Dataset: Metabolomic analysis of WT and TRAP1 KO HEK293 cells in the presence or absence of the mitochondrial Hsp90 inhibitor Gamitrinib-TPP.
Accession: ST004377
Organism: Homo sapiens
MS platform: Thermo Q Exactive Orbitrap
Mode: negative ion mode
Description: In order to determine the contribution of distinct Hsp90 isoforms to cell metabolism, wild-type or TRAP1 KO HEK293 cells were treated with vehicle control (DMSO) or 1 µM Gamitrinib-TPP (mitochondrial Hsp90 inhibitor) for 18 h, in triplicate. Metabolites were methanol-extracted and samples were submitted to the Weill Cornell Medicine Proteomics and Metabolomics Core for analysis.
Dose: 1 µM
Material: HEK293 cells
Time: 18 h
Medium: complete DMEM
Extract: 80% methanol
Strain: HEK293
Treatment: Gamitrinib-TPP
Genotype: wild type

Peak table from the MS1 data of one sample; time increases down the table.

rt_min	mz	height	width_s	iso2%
3.79	119.947	1.1e5	203	-
3.79	91.030	8.1e4	13	-
3.79	130.041	3.4e4	8	-
3.79	188.986	3.2e4	15	-
3.85	141.023	4.1e4	12	-
3.90	159.066	1.2e5	25	-
3.92	125.036	2.5e5	28	-
3.92	165.078	2.1e5	24	-
3.94	91.030	7.4e4	7	-
3.99	141.011	4.9e4	41	-
4.03	149.061	3.1e4	12	-
4.03	169.051	2.8e4	115	-
4.12	150.056	4.7e4	8	-
4.14	141.023	4.6e4	37	-
4.14	164.984	2.9e4	147	-
4.17	165.041	2.8e4	14	-
4.17	173.118	2.7e4	53	-
4.19	135.045	1.5e5	55	-
4.19	236.093	3.3e4	28	-
4.21	130.041	3.7e4	28	-
4.28	202.109	6.8e4	33	-
4.30	150.056	1.6e5	10	-
4.32	391.006	4.8e4	23	-
4.32	155.010	3.4e4	30	-
4.34	435.052	1.1e5	27	-
4.34	165.056	3.8e4	34	-
4.34	175.026	2.9e4	168	-
4.34	159.042	2.7e4	153	-
4.36	204.043	1.5e5	19	-
4.36	91.030	8.7e4	30	-
4.36	147.031	4.5e4	38	-
4.38	411.008	5.2e4	21	-
4.38	281.108	3.8e4	30	-
4.38	174.965	3.8e4	121	-
4.38	104.026	2.9e4	154	-
4.38	165.042	2.9e4	85	-
4.38	109.004	2.9e4	259	-
4.40	457.035	9.3e4	27	-
4.40	206.041	5.1e4	21	-
4.40	473.008	3.2e4	19	-
